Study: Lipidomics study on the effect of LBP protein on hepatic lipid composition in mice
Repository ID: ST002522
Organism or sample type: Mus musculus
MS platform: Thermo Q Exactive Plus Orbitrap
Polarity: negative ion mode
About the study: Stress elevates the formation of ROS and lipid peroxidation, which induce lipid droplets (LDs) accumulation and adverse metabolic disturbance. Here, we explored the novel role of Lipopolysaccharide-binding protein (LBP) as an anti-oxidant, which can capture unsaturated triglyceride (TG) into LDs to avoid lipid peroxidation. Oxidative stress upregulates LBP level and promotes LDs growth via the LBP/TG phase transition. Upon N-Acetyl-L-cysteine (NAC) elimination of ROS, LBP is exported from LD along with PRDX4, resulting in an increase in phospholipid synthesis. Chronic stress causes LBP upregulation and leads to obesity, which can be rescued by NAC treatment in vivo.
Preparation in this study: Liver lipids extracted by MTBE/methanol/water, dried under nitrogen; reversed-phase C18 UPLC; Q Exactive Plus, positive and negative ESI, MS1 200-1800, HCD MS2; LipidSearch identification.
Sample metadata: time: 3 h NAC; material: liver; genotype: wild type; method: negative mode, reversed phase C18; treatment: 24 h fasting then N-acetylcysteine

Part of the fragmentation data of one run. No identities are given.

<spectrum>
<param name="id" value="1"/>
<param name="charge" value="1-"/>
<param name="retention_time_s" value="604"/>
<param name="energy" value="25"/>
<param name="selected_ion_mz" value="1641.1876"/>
<mz>279.2328 280.2366 283.2641 284.2682 303.2330 304.2362 770.5709 771.5741 794.5706 795.5743</mz>
<rel_int>100 22 58 16 82 26 65 61 65 65</rel_int>
</spectrum>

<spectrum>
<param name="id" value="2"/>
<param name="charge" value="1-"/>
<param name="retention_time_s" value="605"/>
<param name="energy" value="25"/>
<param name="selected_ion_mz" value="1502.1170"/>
<mz>255.2329 256.2361 281.2486 282.2521 452.2811 716.5246 717.5273</mz>
<rel_int>45 10 100 31 5 48 43</rel_int>
</spectrum>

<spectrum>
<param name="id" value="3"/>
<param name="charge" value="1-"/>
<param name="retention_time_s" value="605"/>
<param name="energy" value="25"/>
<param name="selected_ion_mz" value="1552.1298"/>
<mz>259.2432 283.2642 303.2329 480.3098 766.5397</mz>
<rel_int>6 41 100 10 73</rel_int>
</spectrum>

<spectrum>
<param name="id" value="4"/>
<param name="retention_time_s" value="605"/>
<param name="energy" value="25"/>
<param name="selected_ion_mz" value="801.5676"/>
<mz>152.9949 283.2643 307.2643 741.5989 801.5658</mz>
<rel_int>6 34 100 4 77</rel_int>
</spectrum>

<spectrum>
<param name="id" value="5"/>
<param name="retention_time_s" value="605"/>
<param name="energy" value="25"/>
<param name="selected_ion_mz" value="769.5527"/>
<mz>283.2643 284.2677 285.2709 286.2742 303.2328 304.2363 305.2395 306.2425 482.3157 769.5497</mz>
<rel_int>28 46 25 8 55 100 71 23 10 73</rel_int>
</spectrum>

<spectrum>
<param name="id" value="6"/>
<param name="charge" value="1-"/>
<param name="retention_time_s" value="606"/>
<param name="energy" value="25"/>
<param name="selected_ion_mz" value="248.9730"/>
<mz>248.9731 249.0358 249.1466</mz>
<rel_int>100 1 1</rel_int>
</spectrum>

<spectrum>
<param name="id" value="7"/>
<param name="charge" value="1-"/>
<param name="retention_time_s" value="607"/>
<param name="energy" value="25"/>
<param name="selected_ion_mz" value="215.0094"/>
<mz>214.9599 215.0093 215.1277</mz>
<rel_int>1 100 1</rel_int>
</spectrum>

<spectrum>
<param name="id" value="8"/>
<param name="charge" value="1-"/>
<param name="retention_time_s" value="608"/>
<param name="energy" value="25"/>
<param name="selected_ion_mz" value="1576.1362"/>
<mz>283.2651 284.2682 303.2329 304.2361 327.2314 480.3102 766.5400 767.5431 790.5414 791.5403</mz>
<rel_int>46 14 100 31 10 11 47 45 9 7</rel_int>
</spectrum>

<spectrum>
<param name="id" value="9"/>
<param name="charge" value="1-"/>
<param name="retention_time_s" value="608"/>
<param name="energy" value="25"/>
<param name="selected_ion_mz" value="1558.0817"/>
<mz>140.0107 259.2432 283.2668 303.2326 304.2367 327.2324 480.3100 766.5397 767.5395 790.5407</mz>
<rel_int>8 8 67 100 16 52 19 62 14 65</rel_int>
</spectrum>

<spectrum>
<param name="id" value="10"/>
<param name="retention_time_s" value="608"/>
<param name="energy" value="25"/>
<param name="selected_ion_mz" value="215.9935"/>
<mz>144.0079 215.9931</mz>
<rel_int>3 100</rel_int>
</spectrum>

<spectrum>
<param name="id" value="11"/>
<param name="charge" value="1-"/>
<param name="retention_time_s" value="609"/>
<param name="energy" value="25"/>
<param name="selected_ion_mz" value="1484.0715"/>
<mz>140.0111 255.2327 259.2424 281.2484 283.2642 303.2328 480.3099 716.5244 766.5396</mz>
<rel_int>4 28 6 75 42 100 11 48 72</rel_int>
</spectrum>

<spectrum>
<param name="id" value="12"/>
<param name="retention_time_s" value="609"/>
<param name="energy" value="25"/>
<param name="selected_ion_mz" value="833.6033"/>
<mz>279.2327 280.2361 281.2393 282.2418 283.2639 284.2676 285.2704 771.5713 772.5808 773.5803</mz>
<rel_int>61 83 47 12 20 26 14 9 12 100</rel_int>
</spectrum>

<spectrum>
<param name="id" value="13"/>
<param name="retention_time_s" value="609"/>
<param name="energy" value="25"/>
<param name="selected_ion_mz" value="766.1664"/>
<mz>259.2429 283.2642 303.2328 480.3097</mz>
<rel_int>7 39 100 9</rel_int>
</spectrum>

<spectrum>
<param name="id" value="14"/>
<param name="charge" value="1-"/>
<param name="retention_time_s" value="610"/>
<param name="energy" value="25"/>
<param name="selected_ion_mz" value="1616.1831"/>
<mz>279.2325 280.2358 283.2637 301.2148 306.0841 766.5320 770.5724 771.5726 989.7406 1372.9094</mz>
<rel_int>100 31 44 29 15 13 71 65 13 13</rel_int>
</spectrum>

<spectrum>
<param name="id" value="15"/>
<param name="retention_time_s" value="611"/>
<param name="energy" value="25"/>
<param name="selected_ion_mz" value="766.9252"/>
<mz>140.0109 259.2428 283.2640 303.2328 304.2362 480.3096</mz>
<rel_int>4 7 45 100 7 9</rel_int>
</spectrum>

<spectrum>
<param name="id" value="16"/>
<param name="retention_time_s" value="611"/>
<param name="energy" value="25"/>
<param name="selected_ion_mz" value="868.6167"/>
<mz>259.2422 297.2799 303.2329 522.3556 808.5861</mz>
<rel_int>6 35 100 9 64</rel_int>
</spectrum>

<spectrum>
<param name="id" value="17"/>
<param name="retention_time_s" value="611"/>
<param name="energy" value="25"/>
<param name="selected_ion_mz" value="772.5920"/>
<mz>101.0234 279.2328 280.2365 281.2401 283.2655 284.2673 285.2711 305.2405 564.5364 726.5915</mz>
<rel_int>13 82 100 36 35 38 21 17 51 55</rel_int>
</spectrum>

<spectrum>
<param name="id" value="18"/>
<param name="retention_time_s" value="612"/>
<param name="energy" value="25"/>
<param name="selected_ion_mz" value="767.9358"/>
<mz>140.0108 196.0376 259.2426 260.2465 283.2640 284.2674 303.2326 304.2360 480.3094 481.3120</mz>
<rel_int>6 4 8 6 49 33 100 89 7 9</rel_int>
</spectrum>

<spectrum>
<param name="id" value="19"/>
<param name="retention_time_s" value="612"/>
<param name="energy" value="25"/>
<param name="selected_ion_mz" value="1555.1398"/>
<mz>283.2639 284.2670 301.2227 303.2326 304.2361 305.2401 766.5391 767.5424 768.5450 769.5480</mz>
<rel_int>44 26 9 100 71 23 27 52 57 21</rel_int>
</spectrum>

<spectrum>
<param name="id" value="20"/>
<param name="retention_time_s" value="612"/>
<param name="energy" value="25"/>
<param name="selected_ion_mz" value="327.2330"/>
<mz>90.8852 127.8306 283.2438 301.2238 327.2303</mz>
<rel_int>21 16 57 23 100</rel_int>
</spectrum>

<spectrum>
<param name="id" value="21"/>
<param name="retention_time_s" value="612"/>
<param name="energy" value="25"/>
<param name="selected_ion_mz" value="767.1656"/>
<mz>140.0109 196.0376 259.2427 260.2467 283.2640 284.2674 303.2327 304.2360 480.3096 481.3125</mz>
<rel_int>6 4 7 5 44 28 100 79 7 9</rel_int>
</spectrum>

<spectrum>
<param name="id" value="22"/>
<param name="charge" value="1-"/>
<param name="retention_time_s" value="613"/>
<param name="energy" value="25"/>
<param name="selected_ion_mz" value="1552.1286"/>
<mz>259.2429 283.2641 303.2328 480.3091 766.5396</mz>
<rel_int>6 40 100 9 81</rel_int>
</spectrum>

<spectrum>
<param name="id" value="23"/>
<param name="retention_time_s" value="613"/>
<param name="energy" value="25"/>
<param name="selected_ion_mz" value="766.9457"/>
<mz>259.2430 283.2642 303.2328 304.2361 480.3094</mz>
<rel_int>6 42 100 6 9</rel_int>
</spectrum>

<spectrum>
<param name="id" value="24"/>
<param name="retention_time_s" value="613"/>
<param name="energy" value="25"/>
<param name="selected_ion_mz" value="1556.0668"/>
<mz>259.2421 283.2643 303.2328 304.2375 480.3123 766.5400 767.5400 768.5456 769.5489</mz>
<rel_int>6 43 100 8 10 62 5 5 4</rel_int>
</spectrum>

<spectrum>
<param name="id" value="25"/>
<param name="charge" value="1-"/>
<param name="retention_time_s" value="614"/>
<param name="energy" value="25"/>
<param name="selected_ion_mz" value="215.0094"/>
<mz>214.9603 214.9703 215.0093 215.0481 215.0578 215.1276</mz>
<rel_int>1 1 100 1 1 1</rel_int>
</spectrum>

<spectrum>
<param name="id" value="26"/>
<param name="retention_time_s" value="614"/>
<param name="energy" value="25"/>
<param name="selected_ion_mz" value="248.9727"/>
<mz>248.9729 249.0353 249.1508</mz>
<rel_int>100 1 1</rel_int>
</spectrum>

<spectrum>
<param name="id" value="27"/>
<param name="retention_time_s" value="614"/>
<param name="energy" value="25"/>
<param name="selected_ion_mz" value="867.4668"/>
<mz>301.2112 331.2643 332.2675 492.3461 493.3493 547.2337 807.4257 807.6085 849.4498 867.4645</mz>
<rel_int>12 87 68 10 10 6 11 100 7 37</rel_int>
</spectrum>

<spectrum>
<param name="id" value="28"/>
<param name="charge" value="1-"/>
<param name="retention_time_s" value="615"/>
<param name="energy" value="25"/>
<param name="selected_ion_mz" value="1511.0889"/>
<mz>281.2484 282.2515 283.2641 303.2328 304.2362 307.2642 742.5399 743.5428 766.5396 767.5425</mz>
<rel_int>43 12 38 100 19 20 26 25 61 32</rel_int>
</spectrum>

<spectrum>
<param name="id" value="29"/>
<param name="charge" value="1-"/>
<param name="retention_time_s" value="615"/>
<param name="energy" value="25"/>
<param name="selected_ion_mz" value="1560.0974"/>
<mz>140.0111 259.2431 283.2644 285.2571 303.2328 329.2485 480.3097 766.5394 767.5405 792.5552</mz>
<rel_int>6 6 68 5 100 68 15 64 5 70</rel_int>
</spectrum>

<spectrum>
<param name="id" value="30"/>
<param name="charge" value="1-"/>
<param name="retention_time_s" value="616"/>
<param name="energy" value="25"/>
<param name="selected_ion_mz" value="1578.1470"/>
<mz>140.0108 259.2432 283.2642 284.2675 303.2329 304.2362 480.3095 766.5396 767.5430</mz>
<rel_int>4 6 43 12 100 30 9 50 46</rel_int>
</spectrum>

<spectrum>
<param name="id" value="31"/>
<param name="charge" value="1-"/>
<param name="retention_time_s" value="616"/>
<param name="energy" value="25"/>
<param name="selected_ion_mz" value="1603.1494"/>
<mz>259.2420 283.2643 284.2675 303.2328 304.2364 480.3085 766.5396 767.5432</mz>
<rel_int>6 45 11 100 29 10 50 49</rel_int>
</spectrum>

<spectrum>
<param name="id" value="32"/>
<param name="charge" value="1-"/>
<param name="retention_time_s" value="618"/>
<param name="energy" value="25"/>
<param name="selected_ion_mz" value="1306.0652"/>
<mz>259.2437 283.2641 303.2327 480.3096 766.5394</mz>
<rel_int>5 37 100 10 78</rel_int>
</spectrum>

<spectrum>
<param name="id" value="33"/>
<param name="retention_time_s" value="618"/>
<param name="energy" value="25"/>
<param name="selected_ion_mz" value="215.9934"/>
<mz>144.0086 215.9930</mz>
<rel_int>2 100</rel_int>
</spectrum>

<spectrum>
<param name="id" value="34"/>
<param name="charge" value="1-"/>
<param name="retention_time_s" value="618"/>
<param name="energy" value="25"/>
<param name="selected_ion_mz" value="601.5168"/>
<mz>83.0512 252.9923 301.2112 378.7955 427.0626</mz>
<rel_int>32 39 100 33 33</rel_int>
</spectrum>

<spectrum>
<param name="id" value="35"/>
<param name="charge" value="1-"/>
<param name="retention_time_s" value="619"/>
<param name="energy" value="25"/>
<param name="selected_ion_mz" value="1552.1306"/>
<mz>259.2432 279.2329 283.2645 301.2095 303.2329 480.3105 742.5400 766.5399</mz>
<rel_int>6 37 53 4 100 11 23 82</rel_int>
</spectrum>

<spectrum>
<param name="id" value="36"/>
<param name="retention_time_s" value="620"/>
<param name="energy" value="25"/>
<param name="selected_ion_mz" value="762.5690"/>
<mz>255.2328 283.2426 327.2328 452.2791 464.3136 702.5455</mz>
<rel_int>100 22 59 12 5 38</rel_int>
</spectrum>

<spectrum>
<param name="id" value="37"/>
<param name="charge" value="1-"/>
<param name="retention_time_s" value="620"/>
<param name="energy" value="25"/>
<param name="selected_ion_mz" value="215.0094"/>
<mz>214.9612 214.9703 215.0094 215.0589 215.1271</mz>
<rel_int>1 1 100 1 1</rel_int>
</spectrum>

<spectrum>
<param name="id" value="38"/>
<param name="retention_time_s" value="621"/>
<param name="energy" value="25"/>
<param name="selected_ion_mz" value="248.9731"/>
<mz>248.9731 249.0350 249.1497</mz>
<rel_int>100 1 1</rel_int>
</spectrum>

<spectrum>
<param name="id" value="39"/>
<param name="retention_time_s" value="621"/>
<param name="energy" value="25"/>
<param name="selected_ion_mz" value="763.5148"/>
<mz>255.2325 256.2362 283.2423 284.2455 301.2304 327.2324 328.2360 452.2771 703.5458 763.5132</mz>
<rel_int>100 54 14 18 10 48 41 9 40 49</rel_int>
</spectrum>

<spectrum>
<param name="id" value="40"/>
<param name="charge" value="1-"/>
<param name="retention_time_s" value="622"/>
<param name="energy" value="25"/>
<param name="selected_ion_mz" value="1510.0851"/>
<mz>140.0111 259.2421 279.2328 283.2641 303.2328 480.3094 742.5398 766.5395</mz>
<rel_int>5 6 99 72 100 16 64 76</rel_int>
</spectrum>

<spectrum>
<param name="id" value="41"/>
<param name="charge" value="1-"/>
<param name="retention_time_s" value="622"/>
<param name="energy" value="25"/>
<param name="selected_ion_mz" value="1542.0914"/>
<mz>279.2330 283.2694 303.2329 304.2362 327.2328 742.5444 766.5401 767.5409 774.5456 775.5463</mz>
<rel_int>61 44 100 30 71 23 49 45 52 54</rel_int>
</spectrum>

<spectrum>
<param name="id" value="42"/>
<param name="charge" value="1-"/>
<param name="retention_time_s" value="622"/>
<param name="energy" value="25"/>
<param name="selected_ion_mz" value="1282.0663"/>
<mz>279.2328 283.2640 480.3102 742.5396</mz>
<rel_int>100 29 5 70</rel_int>
</spectrum>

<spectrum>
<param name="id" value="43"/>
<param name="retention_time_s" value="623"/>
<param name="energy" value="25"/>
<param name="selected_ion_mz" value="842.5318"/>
<mz>168.0425 196.8945 279.2331 283.2429 283.2685 327.2328 464.3148 774.5443 782.4240 782.6253</mz>
<rel_int>8 5 9 9 4 35 10 30 17 100</rel_int>
</spectrum>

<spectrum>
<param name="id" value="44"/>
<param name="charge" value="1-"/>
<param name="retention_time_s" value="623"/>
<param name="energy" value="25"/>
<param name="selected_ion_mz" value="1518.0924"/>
<mz>279.2328 283.2703 303.2328 327.2328 331.2642 464.3148 742.5400 750.5465 766.5410 774.5449</mz>
<rel_int>100 33 19 66 23 21 59 14 15 82</rel_int>
</spectrum>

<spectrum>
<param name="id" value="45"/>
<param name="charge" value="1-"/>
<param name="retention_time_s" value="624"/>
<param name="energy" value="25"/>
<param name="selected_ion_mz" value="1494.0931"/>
<mz>279.2329 280.2363 283.2652 331.2643 332.2676 436.2842 742.5402 743.5436 750.5452 751.5485</mz>
<rel_int>90 25 24 100 35 12 40 41 49 47</rel_int>
</spectrum>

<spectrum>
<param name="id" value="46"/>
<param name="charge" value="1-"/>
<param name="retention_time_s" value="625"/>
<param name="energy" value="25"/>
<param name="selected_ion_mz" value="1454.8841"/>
<mz>87.0076 89.0232 101.0234 158.0449 301.1980 301.2319 306.0827 628.2490 1147.7997 1454.8702</mz>
<rel_int>28 8 9 15 8 25 77 9 13 100</rel_int>
</spectrum>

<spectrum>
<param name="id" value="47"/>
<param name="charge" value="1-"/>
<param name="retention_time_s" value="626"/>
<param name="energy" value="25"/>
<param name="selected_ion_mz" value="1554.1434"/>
<mz>279.2328 280.2357 283.2641 303.2337 480.3087 742.5403 743.5428</mz>
<rel_int>100 5 36 4 7 61 4</rel_int>
</spectrum>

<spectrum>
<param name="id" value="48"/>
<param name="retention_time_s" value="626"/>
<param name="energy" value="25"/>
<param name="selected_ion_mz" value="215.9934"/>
<mz>144.0080 215.9933</mz>
<rel_int>2 100</rel_int>
</spectrum>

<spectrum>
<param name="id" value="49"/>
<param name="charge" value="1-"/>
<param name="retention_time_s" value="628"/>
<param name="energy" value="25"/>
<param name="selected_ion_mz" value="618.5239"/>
<mz>87.6581 96.1163 124.4554 222.1913 304.4547</mz>
<rel_int>89 100 81 81 87</rel_int>
</spectrum>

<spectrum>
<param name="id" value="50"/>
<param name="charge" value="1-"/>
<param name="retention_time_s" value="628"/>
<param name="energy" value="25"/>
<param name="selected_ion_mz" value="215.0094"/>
<mz>214.9602 215.0093 215.1279</mz>
<rel_int>1 100 1</rel_int>
</spectrum>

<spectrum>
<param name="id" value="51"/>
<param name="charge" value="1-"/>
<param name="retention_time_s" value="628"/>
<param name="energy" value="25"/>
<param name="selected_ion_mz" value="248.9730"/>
<mz>248.9110 248.9729 249.0338 249.1499</mz>
<rel_int>1 100 1 1</rel_int>
</spectrum>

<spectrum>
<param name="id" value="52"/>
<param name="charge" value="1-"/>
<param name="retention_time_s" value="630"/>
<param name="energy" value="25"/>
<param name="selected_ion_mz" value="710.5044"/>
<mz>100.9325 115.9197 158.9746 189.8628 226.7651 301.2307 323.2482 392.8638 520.4144</mz>
<rel_int>12 100 79 7 20 14 8 7 7</rel_int>
</spectrum>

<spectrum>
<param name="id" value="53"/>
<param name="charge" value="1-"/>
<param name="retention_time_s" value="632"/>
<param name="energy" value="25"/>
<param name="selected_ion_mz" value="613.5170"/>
<mz>91.1114 95.1328 171.2191 301.2129 394.8859</mz>
<rel_int>53 46 50 100 52</rel_int>
</spectrum>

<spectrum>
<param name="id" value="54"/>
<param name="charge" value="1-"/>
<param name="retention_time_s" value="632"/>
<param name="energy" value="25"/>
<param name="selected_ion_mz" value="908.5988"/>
<mz>111.1515 112.9846 281.2478 359.2953 848.6141</mz>
<rel_int>4 100 15 27 25</rel_int>
</spectrum>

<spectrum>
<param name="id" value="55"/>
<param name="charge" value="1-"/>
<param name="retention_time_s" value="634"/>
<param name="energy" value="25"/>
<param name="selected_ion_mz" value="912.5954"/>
<mz>112.9847 301.2150 776.5576</mz>
<rel_int>100 6 6</rel_int>
</spectrum>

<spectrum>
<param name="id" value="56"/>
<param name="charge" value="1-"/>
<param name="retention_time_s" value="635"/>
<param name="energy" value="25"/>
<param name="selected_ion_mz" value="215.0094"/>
<mz>215.0094 215.0486 215.0578 215.1278</mz>
<rel_int>100 1 1 1</rel_int>
</spectrum>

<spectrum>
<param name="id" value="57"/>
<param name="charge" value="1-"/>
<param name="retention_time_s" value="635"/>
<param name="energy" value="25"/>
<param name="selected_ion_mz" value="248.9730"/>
<mz>248.9729 249.0353 249.1499</mz>
<rel_int>100 1 1</rel_int>
</spectrum>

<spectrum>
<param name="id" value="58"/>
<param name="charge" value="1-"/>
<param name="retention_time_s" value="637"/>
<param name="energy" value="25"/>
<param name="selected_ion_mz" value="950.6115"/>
<mz>112.9847</mz>
<rel_int>100</rel_int>
</spectrum>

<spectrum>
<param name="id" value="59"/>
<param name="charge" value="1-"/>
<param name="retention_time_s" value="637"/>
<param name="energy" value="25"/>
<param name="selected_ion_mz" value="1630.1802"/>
<mz>283.2648 284.2679 285.2592 301.2299 305.2483 329.2482 330.2520 480.3104 792.5560 793.5553</mz>
<rel_int>61 19 17 21 17 100 33 18 67 62</rel_int>
</spectrum>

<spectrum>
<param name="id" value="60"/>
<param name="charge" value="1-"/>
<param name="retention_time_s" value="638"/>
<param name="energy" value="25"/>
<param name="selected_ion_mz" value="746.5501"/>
<mz>229.1958 255.2327 283.2391 301.2290 327.2327 418.3088 436.3195 746.5563</mz>
<rel_int>7 30 37 7 100 7 8 39</rel_int>
</spectrum>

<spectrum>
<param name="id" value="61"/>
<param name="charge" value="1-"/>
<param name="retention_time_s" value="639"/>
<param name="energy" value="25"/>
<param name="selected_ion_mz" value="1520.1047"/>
<mz>283.2640 303.2326 304.2354 305.2484 464.3158 480.3098 750.5450 751.5417 767.5443 768.5557</mz>
<rel_int>32 100 12 92 14 7 56 5 5 48</rel_int>
</spectrum>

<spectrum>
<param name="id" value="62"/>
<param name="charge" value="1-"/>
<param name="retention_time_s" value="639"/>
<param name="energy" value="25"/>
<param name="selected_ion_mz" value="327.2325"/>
<mz>75.0074 107.1387 144.8966 176.0301 210.0831 283.2433 301.2184 327.2301</mz>
<rel_int>17 14 18 17 19 52 20 100</rel_int>
</spectrum>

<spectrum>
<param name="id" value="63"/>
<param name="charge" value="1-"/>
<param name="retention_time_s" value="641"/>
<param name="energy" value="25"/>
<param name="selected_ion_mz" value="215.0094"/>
<mz>214.9598 215.0093 215.1277</mz>
<rel_int>1 100 1</rel_int>
</spectrum>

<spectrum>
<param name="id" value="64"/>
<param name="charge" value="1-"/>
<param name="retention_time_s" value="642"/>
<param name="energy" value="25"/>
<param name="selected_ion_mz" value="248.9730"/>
<mz>248.9111 248.9729 249.0340 249.1505</mz>
<rel_int>1 100 1 1</rel_int>
</spectrum>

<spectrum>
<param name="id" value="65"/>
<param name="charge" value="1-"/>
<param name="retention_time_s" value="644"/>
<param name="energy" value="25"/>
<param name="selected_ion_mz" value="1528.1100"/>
<mz>259.2430 285.2607 301.2013 301.2458 303.2332 329.2488 464.3159 750.5461 766.5414 776.5607</mz>
<rel_int>6 6 15 12 100 70 18 59 11 72</rel_int>
</spectrum>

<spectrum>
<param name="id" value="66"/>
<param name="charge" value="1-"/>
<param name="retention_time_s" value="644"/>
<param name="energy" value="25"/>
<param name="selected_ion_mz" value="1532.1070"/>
<mz>259.2438 297.2799 301.2060 301.2390 303.2327 464.3161 750.5464 780.5538</mz>
<rel_int>7 19 4 5 100 9 39 32</rel_int>
</spectrum>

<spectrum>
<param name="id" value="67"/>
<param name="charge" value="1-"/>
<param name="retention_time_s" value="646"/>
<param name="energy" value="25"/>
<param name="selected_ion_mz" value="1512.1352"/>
<mz>259.2433 301.2337 303.2328 446.3050 464.3144 750.5447</mz>
<rel_int>5 5 100 5 15 75</rel_int>
</spectrum>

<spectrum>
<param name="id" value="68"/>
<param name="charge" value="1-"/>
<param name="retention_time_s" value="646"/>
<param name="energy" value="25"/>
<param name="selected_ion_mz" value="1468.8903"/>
<mz>87.0076 101.0233 116.0340 158.0451 218.0659 262.0926 301.2193 306.0833 1161.8015 1468.8912</mz>
<rel_int>25 6 6 17 6 6 9 79 14 100</rel_int>
</spectrum>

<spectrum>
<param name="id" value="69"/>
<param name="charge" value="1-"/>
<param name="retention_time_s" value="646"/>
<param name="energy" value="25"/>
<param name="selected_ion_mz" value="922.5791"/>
<mz>112.9846 123.0077 186.8559 209.1118 229.1620 301.2346 421.6628 422.2556 534.2294 922.5658</mz>
<rel_int>100 12 12 12 18 15 11 11 14 14</rel_int>
</spectrum>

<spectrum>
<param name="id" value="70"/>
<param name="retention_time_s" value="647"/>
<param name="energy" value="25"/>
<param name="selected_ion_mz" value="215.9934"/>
<mz>144.0081 215.9930</mz>
<rel_int>2 100</rel_int>
</spectrum>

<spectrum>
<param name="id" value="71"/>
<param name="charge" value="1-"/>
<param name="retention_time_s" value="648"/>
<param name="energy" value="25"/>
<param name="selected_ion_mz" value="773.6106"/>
<mz>255.2326 281.2484 282.2518 283.2643 284.2673 309.2796 310.2835 563.4471 606.5022 619.5114</mz>
<rel_int>31 100 64 32 24 25 21 35 21 22</rel_int>
</spectrum>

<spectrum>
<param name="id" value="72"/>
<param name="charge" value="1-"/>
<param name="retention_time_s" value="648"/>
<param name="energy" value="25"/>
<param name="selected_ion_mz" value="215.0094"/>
<mz>215.0094 215.0485 215.0585 215.1274</mz>
<rel_int>100 1 1 1</rel_int>
</spectrum>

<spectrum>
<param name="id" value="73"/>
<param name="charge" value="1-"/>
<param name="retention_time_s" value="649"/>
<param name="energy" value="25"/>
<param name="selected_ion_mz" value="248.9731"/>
<mz>248.9111 248.9730 249.0217 249.0351 249.1501</mz>
<rel_int>1 100 1 1 1</rel_int>
</spectrum>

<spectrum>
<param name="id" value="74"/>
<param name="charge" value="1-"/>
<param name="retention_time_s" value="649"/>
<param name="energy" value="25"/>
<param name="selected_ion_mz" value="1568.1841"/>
<mz>255.2327 256.2360 283.2641 284.2674 303.2330 508.3424 746.5714 747.5744 806.5887 807.5920</mz>
<rel_int>100 24 46 11 7 7 95 84 6 7</rel_int>
</spectrum>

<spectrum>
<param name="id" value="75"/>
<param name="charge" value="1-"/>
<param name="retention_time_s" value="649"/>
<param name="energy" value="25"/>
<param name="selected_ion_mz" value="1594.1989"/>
<mz>255.2328 281.2484 283.2640 309.2785 508.3416 743.6116 744.6119 745.6159 746.5711 772.5865</mz>
<rel_int>76 72 60 8 9 8 17 16 89 100</rel_int>
</spectrum>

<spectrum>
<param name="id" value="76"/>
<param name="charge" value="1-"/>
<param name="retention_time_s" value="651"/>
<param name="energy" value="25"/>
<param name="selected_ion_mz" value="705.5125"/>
<mz>255.2327 279.2224 283.2520 303.2323 310.1777 571.1077</mz>
<rel_int>82 60 74 100 63 76</rel_int>
</spectrum>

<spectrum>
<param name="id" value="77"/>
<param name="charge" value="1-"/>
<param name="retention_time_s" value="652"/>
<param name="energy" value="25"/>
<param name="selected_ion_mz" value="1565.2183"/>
<mz>255.2334 301.2280 329.2490 743.6086 744.6087 745.6207 746.5809 776.5620</mz>
<rel_int>9 10 6 100 8 6 8 4</rel_int>
</spectrum>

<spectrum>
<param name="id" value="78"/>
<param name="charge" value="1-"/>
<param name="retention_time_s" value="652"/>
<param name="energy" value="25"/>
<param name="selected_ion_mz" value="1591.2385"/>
<mz>78.9579 168.0421 281.2484 743.6079 744.6115 772.5867 773.5898</mz>
<rel_int>4 7 13 100 87 10 7</rel_int>
</spectrum>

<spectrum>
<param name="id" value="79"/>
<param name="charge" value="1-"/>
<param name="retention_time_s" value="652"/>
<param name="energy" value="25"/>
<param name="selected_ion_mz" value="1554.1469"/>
<mz>259.2431 283.2645 303.2327 331.2650 480.3083 766.3944 766.5400 795.5668 1367.0908</mz>
<rel_int>5 37 100 11 9 6 66 5 4</rel_int>
</spectrum>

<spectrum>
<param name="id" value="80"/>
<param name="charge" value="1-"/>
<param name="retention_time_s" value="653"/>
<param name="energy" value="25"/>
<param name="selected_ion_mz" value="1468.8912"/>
<mz>87.0076 116.0339 158.0450 262.0957 301.2211 306.0824 634.6226 653.4555 1161.7915 1468.8883</mz>
<rel_int>25 6 14 6 18 80 8 6 12 100</rel_int>
</spectrum>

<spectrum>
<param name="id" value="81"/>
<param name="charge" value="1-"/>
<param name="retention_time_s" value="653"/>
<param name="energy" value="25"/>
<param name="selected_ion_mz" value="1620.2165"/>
<mz>281.2485 282.2518 283.2641 284.2677 508.3401 772.5866 773.5897 832.6064 833.6102</mz>
<rel_int>100 25 31 7 6 72 72 4 4</rel_int>
</spectrum>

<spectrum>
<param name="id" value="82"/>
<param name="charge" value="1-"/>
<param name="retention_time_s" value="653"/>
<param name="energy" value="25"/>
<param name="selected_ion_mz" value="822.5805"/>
<mz>281.2485 283.2640 303.2325 331.2651 508.3391 772.5864</mz>
<rel_int>100 33 6 5 5 63</rel_int>
</spectrum>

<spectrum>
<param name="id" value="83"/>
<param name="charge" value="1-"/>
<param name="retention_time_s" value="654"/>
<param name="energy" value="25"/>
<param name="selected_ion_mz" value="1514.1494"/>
<mz>279.2328 301.2207 464.3130 726.5443</mz>
<rel_int>100 6 8 67</rel_int>
</spectrum>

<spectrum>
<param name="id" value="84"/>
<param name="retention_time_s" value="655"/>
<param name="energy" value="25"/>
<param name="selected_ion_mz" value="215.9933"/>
<mz>110.9304 144.0082 215.9932</mz>
<rel_int>1 2 100</rel_int>
</spectrum>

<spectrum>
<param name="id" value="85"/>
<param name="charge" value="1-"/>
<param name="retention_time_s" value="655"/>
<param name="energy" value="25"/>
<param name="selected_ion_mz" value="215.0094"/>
<mz>214.9598 215.0094 215.0485 215.0575 215.1279</mz>
<rel_int>1 100 1 1 1</rel_int>
</spectrum>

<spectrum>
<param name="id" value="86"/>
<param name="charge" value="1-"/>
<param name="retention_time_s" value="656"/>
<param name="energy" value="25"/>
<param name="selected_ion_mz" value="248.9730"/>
<mz>248.9730 249.0357 249.1501</mz>
<rel_int>100 1 1</rel_int>
</spectrum>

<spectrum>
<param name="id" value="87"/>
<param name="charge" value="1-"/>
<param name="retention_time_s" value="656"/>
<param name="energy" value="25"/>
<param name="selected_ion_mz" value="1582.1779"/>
<mz>283.2641 331.2643 480.3104 794.5709</mz>
<rel_int>38 100 6 77</rel_int>
</spectrum>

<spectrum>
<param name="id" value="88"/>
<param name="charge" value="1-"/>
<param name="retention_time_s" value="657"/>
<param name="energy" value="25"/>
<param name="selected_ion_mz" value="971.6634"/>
<mz>75.0077 85.0284 95.0128 99.0078 113.0234 175.0242 235.0969 780.6055 795.6308 971.6630</mz>
<rel_int>10 28 13 14 98 32 10 21 40 100</rel_int>
</spectrum>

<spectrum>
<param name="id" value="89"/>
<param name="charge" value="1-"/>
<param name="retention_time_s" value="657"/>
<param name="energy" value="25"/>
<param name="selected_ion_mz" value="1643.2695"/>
<mz>168.0422 281.2484 772.5878 795.6385</mz>
<rel_int>5 8 7 100</rel_int>
</spectrum>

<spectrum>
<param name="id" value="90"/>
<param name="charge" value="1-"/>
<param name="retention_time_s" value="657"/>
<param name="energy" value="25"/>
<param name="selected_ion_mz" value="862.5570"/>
<mz>283.2642 331.2641 480.3095 794.5715 802.6524</mz>
<rel_int>34 100 7 61 44</rel_int>
</spectrum>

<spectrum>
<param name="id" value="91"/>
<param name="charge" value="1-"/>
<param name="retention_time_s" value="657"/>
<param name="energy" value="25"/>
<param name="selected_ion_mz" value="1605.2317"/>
<mz>283.2642 284.2668 331.2641 332.2675 480.3087 794.5707 795.5732</mz>
<rel_int>38 10 100 28 9 56 52</rel_int>
</spectrum>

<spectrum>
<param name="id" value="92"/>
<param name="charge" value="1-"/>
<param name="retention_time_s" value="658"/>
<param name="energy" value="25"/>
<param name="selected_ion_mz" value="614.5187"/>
<mz>107.4704 114.5908 116.5154 130.5515 138.4975 163.2193 209.2901 416.4553 530.9018 568.5151</mz>
<rel_int>77 80 87 95 77 94 100 98 84 93</rel_int>
</spectrum>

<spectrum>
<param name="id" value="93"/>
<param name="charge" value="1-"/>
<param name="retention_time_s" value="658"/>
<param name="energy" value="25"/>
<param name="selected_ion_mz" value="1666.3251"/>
<mz>78.9578 168.0422 301.2213 795.6389 796.6429</mz>
<rel_int>7 6 5 100 91</rel_int>
</spectrum>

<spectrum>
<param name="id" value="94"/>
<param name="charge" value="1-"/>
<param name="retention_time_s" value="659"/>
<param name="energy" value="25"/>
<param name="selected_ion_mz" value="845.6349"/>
<mz>168.0426 279.2330 280.2355 297.2795 301.2098 785.5865 795.6394</mz>
<rel_int>10 9 6 4 5 12 100</rel_int>
</spectrum>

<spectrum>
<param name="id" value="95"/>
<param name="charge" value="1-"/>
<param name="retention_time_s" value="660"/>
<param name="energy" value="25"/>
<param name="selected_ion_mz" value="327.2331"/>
<mz>75.0077 98.0692 130.0416 154.1984 283.2440 301.2376 327.2301</mz>
<rel_int>21 19 17 19 61 55 100</rel_int>
</spectrum>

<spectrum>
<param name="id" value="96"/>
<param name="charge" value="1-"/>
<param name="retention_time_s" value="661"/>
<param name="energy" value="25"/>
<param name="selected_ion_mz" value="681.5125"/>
<mz>255.2323 279.2336 498.7733 628.0199</mz>
<rel_int>72 100 12 15</rel_int>
</spectrum>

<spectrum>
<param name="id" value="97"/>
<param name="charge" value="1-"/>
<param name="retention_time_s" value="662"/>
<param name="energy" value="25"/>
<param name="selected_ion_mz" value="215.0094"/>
<mz>214.9596 215.0093 215.0484 215.0574 215.1272</mz>
<rel_int>1 100 1 1 1</rel_int>
</spectrum>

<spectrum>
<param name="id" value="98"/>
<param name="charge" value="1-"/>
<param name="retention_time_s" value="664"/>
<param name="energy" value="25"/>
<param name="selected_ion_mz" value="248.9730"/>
<mz>112.9846 248.9729</mz>
<rel_int>2 100</rel_int>
</spectrum>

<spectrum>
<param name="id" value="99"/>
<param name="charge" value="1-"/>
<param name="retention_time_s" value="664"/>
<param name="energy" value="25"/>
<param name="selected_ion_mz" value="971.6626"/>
<mz>75.0074 85.0283 95.0128 99.0077 113.0234 175.0240 765.5818 780.6056 795.6304 971.6632</mz>
<rel_int>7 26 11 12 88 22 8 19 30 100</rel_int>
</spectrum>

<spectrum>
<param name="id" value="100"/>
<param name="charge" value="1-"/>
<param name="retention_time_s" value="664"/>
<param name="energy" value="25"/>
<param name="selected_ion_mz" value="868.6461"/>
<mz>301.2282 303.2328 333.2786 359.2955 448.3189 466.3320 808.6221</mz>
<rel_int>5 10 6 100 5 10 92</rel_int>
</spectrum>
